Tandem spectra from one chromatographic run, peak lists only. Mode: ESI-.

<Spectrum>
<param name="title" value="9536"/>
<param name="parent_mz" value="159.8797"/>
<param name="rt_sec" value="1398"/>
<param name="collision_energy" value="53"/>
<peak_mz>53.996 61.988 109.036 141.870 159.880</peak_mz>
<intensity>3 100 4 12 12</intensity>
</Spectrum>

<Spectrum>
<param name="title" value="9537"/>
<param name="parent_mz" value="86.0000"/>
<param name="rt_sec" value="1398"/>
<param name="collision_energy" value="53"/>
<peak_mz>50.451 53.929 57.103 57.363 60.473 86.000</peak_mz>
<intensity>23 24 23 27 29 100</intensity>
</Spectrum>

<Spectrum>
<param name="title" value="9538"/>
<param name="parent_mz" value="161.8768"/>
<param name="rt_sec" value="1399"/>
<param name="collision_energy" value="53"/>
<peak_mz>61.988 76.104 91.988 130.113 138.949 143.865 161.877</peak_mz>
<intensity>100 18 16 16 16 37 23</intensity>
</Spectrum>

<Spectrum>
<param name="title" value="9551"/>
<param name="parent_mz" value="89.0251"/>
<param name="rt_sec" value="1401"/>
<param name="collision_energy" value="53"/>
<peak_mz>53.253 54.259 70.667 71.660 81.863 85.875 89.025</peak_mz>
<intensity>2 3 3 3 3 3 100</intensity>
</Spectrum>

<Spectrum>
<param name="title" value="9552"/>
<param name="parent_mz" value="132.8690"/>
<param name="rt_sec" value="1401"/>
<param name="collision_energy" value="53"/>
<peak_mz>68.996 91.993 107.127 114.982 132.869</peak_mz>
<intensity>37 6 4 4 100</intensity>
</Spectrum>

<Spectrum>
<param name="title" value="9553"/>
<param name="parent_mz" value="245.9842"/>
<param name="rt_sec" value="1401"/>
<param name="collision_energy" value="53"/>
<peak_mz>61.988 84.988</peak_mz>
<intensity>100 1</intensity>
</Spectrum>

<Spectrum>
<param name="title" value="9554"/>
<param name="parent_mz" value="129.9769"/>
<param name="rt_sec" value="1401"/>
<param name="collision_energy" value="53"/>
<peak_mz>57.075 61.988 91.990 100.914</peak_mz>
<intensity>2 100 3 2</intensity>
</Spectrum>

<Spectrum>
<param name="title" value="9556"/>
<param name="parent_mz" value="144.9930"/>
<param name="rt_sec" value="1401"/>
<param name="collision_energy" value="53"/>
<peak_mz>78.966 80.996 91.991 98.973 107.952</peak_mz>
<intensity>28 100 24 39 19</intensity>
</Spectrum>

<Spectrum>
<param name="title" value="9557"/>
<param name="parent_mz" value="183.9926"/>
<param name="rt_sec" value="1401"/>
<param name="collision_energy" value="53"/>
<peak_mz>62.913 68.996 69.999 112.987 113.990</peak_mz>
<intensity>5 100 47 13 16</intensity>
</Spectrum>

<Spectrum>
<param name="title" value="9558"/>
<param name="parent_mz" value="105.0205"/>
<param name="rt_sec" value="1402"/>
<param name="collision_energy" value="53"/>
<peak_mz>52.359 54.011 59.014 72.427 91.990</peak_mz>
<intensity>12 11 100 13 17</intensity>
</Spectrum>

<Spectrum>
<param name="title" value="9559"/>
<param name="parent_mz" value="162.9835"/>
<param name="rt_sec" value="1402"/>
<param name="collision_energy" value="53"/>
<peak_mz>54.045 61.988 61.991 118.994 149.946</peak_mz>
<intensity>16 100 16 45 17</intensity>
</Spectrum>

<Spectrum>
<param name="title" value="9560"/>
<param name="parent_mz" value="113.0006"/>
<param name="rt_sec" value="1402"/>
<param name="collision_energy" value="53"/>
<peak_mz>68.996</peak_mz>
<intensity>100</intensity>
</Spectrum>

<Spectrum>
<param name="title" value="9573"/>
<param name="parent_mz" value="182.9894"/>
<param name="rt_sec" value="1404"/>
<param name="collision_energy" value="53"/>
<peak_mz>68.996 112.987</peak_mz>
<intensity>100 26</intensity>
</Spectrum>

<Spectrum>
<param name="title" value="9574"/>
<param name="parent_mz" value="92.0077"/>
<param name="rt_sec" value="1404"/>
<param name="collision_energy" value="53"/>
<peak_mz>55.432 87.765</peak_mz>
<intensity>100 87</intensity>
</Spectrum>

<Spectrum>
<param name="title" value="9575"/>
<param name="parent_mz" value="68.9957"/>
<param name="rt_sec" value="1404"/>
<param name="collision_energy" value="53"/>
<peak_mz>51.186 59.979</peak_mz>
<intensity>100 97</intensity>
</Spectrum>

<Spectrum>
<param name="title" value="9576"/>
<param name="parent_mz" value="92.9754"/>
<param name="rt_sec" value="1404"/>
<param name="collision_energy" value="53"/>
<peak_mz>58.725 60.593 62.524 65.015</peak_mz>
<intensity>66 67 58 100</intensity>
</Spectrum>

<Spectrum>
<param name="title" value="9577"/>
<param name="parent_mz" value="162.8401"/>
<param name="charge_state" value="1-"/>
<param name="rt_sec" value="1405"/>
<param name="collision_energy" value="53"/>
<peak_mz>61.988 63.919 91.990 93.023 108.885 118.994 128.159 162.841</peak_mz>
<intensity>85 11 31 14 13 18 14 100</intensity>
</Spectrum>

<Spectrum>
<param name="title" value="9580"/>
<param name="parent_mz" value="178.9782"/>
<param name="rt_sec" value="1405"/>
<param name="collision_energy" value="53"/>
<peak_mz>56.025 63.279 72.753 84.991 96.687 111.226 125.876 128.346 130.363 147.264</peak_mz>
<intensity>7 6 6 100 7 7 7 7 7 6</intensity>
</Spectrum>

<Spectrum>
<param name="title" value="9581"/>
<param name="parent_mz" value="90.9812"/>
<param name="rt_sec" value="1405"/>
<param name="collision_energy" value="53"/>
<peak_mz>50.640 70.581 75.746 78.574 78.956 81.950</peak_mz>
<intensity>61 68 100 80 67 81</intensity>
</Spectrum>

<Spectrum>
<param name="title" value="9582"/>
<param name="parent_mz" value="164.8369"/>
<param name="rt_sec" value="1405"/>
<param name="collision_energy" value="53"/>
<peak_mz>78.960 91.993 96.961 124.970 164.839</peak_mz>
<intensity>66 46 100 30 100</intensity>
</Spectrum>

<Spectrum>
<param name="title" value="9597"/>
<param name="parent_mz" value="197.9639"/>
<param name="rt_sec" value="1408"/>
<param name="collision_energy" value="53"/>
<peak_mz>61.988 63.556 68.162 68.320 68.996 96.659 103.978 118.727 177.756</peak_mz>
<intensity>100 3 3 3 25 3 8 2 3</intensity>
</Spectrum>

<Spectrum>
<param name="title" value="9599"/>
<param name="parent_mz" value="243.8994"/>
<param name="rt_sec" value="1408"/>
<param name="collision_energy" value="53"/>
<peak_mz>61.988 89.927 103.921 220.172 237.092 243.900</peak_mz>
<intensity>100 3 3 2 2 6</intensity>
</Spectrum>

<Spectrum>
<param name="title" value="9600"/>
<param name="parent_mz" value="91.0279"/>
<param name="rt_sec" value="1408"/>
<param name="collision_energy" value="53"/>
<peak_mz>57.275 61.619 66.008 83.677</peak_mz>
<intensity>92 100 93 93</intensity>
</Spectrum>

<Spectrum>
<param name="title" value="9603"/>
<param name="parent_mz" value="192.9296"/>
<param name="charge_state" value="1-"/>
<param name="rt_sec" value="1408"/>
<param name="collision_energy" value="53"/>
<peak_mz>57.596 61.626 63.148 72.871 90.934 91.990 117.490 118.322 119.161 149.430</peak_mz>
<intensity>54 56 54 65 100 98 66 68 71 73</intensity>
</Spectrum>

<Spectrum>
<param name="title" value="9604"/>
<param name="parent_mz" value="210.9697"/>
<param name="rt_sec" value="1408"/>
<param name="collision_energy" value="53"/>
<peak_mz>68.992 68.996 77.079 84.056 91.990 112.988 204.181</peak_mz>
<intensity>19 100 10 11 16 15 11</intensity>
</Spectrum>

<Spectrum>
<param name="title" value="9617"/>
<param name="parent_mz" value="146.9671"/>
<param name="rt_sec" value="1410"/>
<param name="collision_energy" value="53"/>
<peak_mz>61.988</peak_mz>
<intensity>100</intensity>
</Spectrum>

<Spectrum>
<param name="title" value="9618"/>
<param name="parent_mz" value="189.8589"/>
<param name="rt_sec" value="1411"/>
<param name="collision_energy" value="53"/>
<peak_mz>61.988 79.985 133.881 143.866 161.877 189.860</peak_mz>
<intensity>100 2 2 56 36 5</intensity>
</Spectrum>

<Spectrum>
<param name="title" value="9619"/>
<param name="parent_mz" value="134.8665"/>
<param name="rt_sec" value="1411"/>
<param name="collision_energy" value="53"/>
<peak_mz>51.942 81.020 89.025 91.989 91.994 95.928 131.066 134.867</peak_mz>
<intensity>3 4 6 5 6 4 4 100</intensity>
</Spectrum>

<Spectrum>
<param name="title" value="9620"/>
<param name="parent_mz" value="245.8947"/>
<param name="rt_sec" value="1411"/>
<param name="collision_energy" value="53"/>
<peak_mz>61.988 68.996</peak_mz>
<intensity>100 2</intensity>
</Spectrum>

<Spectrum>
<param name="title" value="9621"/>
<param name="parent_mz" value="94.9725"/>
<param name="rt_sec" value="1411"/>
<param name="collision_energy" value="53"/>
<peak_mz>55.320 66.149 68.014 86.195</peak_mz>
<intensity>76 83 100 90</intensity>
</Spectrum>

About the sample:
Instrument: Thermo Q Exactive Orbitrap
This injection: run type: blank
Title: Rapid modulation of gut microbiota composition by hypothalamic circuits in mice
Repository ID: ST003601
